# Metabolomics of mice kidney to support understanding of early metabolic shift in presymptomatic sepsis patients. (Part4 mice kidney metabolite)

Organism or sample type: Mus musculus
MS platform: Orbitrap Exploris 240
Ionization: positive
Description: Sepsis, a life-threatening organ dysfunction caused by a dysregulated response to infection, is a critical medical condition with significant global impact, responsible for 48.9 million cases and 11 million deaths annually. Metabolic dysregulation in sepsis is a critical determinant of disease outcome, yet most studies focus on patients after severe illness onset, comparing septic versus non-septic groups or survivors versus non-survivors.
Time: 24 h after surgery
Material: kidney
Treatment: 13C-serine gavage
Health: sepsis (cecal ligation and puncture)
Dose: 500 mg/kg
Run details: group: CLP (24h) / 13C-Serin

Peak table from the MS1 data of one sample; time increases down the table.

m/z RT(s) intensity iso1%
288.192 337 4.5e5 -
487.324 337 3.1e5 -
345.224 337 2.6e5 -
672.841 337 1.9e5 66
541.759 337 1.8e5 -
232.154 337 1.4e6 13
260.161 337 1.0e6 -
631.792 337 4.4e5 65
517.767 337 3.0e5 -
242.150 337 2.4e5 -
409.245 337 2.3e5 26
222.149 337 2.0e5 -
451.266 337 1.9e5 -
282.142 337 1.8e5 -
316.212 338 1.4e6 -
203.139 338 1.1e6 -
283.129 338 4.6e5 -
512.290 338 3.4e5 84
524.271 338 1.6e5 -
318.166 338 1.5e5 -
275.100 339 7.1e5 -
489.257 339 4.3e5 -
136.076 339 3.6e5 -
290.171 339 3.2e5 -
344.685 339 2.9e5 40
399.266 339 2.8e5 -
221.092 339 1.6e5 -
543.325 339 1.5e5 35
312.153 339 1.4e5 -
331.234 339 9.7e5 17
427.248 339 3.9e5 47
619.626 339 2.0e5 68
332.182 339 1.7e5 -
637.822 339 1.5e5 -
599.320 339 1.4e5 -
89.060 340 1.1e6 -
286.176 340 8.0e5 -
217.105 340 5.4e5 -
177.112 340 3.9e5 -
319.140 340 3.2e5 -
107.070 340 2.4e5 -
303.132 340 2.3e5 -
665.881 340 1.5e5 -
499.317 340 1.4e5 -
133.086 341 9.6e5 -
317.210 341 9.4e5 51
401.287 341 5.3e5 -
475.312 341 4.2e5 47
549.781 341 3.4e5 61
334.186 341 2.9e5 -
430.278 341 2.7e5 -
274.176 341 1.7e5 -
409.221 341 1.6e5 -
375.729 341 1.0e6 39
377.146 341 8.2e5 18
324.156 341 6.9e5 17
444.293 341 5.3e5 -
359.240 341 4.9e5 -
137.046 341 3.8e5 -
356.758 341 3.5e5 42
292.133 341 3.3e5 -
251.078 341 3.2e5 -
346.137 341 2.9e5 -
241.116 341 2.9e5 -
241.215 341 2.5e5 -
659.024 341 2.3e5 107
494.770 341 1.8e5 -
389.251 341 1.7e5 -
273.060 341 1.6e5 -
317.182 341 1.4e5 -
501.315 341 1.4e5 -
495.022 341 1.4e5 -
418.907 342 8.5e5 64
494.747 342 6.9e5 -
252.158 342 6.6e5 25
627.857 342 3.7e5 58
480.714 342 2.8e5 -
402.271 342 2.6e5 -
529.822 342 2.1e5 64
503.309 342 1.9e5 -
347.680 342 1.8e5 55
430.252 342 1.4e5 -
817.406 343 2.8e5 39
466.628 343 2.5e5 -
334.198 343 2.0e5 -
407.193 343 1.8e5 -
537.817 343 1.6e5 -
546.794 344 7.2e5 54
233.150 344 4.4e5 -
571.357 344 3.7e5 33
431.207 344 1.8e5 -
306.197 344 1.7e5 -
382.162 344 1.7e5 -
305.171 344 1.5e5 32
336.232 344 1.5e5 -
543.277 344 1.4e5 -
246.145 344 1.3e6 10
72.081 344 5.4e5 -
225.121 344 4.1e5 -
340.198 344 3.8e5 -
371.265 344 3.2e5 -
268.127 344 3.1e5 -
229.118 344 2.9e5 -
398.222 344 2.7e5 45
317.161 344 2.7e5 -
321.882 344 2.4e5 44
104.071 344 2.1e5 -
312.203 344 1.9e5 39
505.226 344 1.7e5 -
186.136 344 1.7e5 -
228.069 344 1.5e5 -
279.198 344 1.4e5 -
448.259 344 1.4e5 -
256.850 345 7.5e5 35
373.281 345 7.3e5 20
380.193 345 6.4e5 47
714.488 345 3.0e5 42
589.355 345 2.9e5 89
421.255 345 2.5e5 22
603.799 345 2.3e5 55
535.328 345 2.2e5 -
624.298 345 2.0e5 63
702.373 345 1.6e5 -
315.109 345 1.5e5 -
345.250 346 8.0e5 17
505.256 346 3.9e5 57
552.966 346 3.5e5 83
494.766 346 3.2e5 -
585.809 346 2.9e5 66
300.202 346 2.7e5 -
558.325 346 2.6e5 -
372.170 346 1.6e5 -
281.150 346 1.0e6 -
430.230 346 6.7e5 40
474.258 346 6.6e5 48
504.282 346 6.3e5 28
361.245 346 2.1e5 -
298.129 346 1.9e5 -
405.745 346 1.8e5 -
595.325 347 8.2e5 59
90.055 347 8.1e5 -
261.145 347 8.1e5 9
473.308 347 7.0e5 -
401.287 347 6.1e5 -
359.240 347 4.1e5 -
521.260 347 3.0e5 56
279.134 347 1.9e5 -
664.786 347 1.9e5 68
560.272 347 1.6e5 62
282.143 348 7.7e5 11
258.074 348 6.8e5 -
184.097 348 5.4e5 -
423.224 348 5.3e5 35
598.308 348 4.7e5 82
422.246 348 3.6e5 86
393.225 348 3.3e5 -
290.171 348 2.3e5 -
292.132 348 2.1e5 -
399.208 348 2.1e5 -
395.229 348 2.0e5 -
221.116 348 1.8e5 -
415.737 348 1.6e5 -
482.765 348 1.6e5 -
665.029 348 1.6e5 127
312.154 348 1.4e5 -
120.081 348 5.4e5 -
449.783 348 5.0e5 50
269.160 348 4.3e5 13
450.767 348 4.0e5 44
240.079 348 3.7e5 -
591.300 348 3.4e5 77
494.297 348 3.3e5 -
333.156 348 2.5e5 -
259.105 348 2.4e5 -
379.197 348 1.8e5 -
721.865 348 1.8e5 70
300.191 348 1.5e5 -
516.755 349 1.2e6 44
206.139 349 1.2e6 9
517.276 349 6.5e5 53
179.070 349 5.6e5 -
384.115 349 5.2e5 -
331.198 349 4.1e5 -
274.176 349 4.1e5 -
542.338 349 3.7e5 102
437.251 349 2.2e5 -
640.871 349 1.9e5 66
228.121 349 1.9e5 -
104.053 349 1.6e5 -
353.180 349 1.6e5 -
459.257 349 1.5e5 -
421.272 349 1.5e5 -
265.122 350 1.3e6 -
569.797 350 5.3e5 71
430.278 350 4.6e5 -
544.255 350 4.1e5 31
288.192 350 3.9e5 -
380.201 350 3.3e5 72
550.657 350 3.1e5 80
104.071 350 2.6e5 -
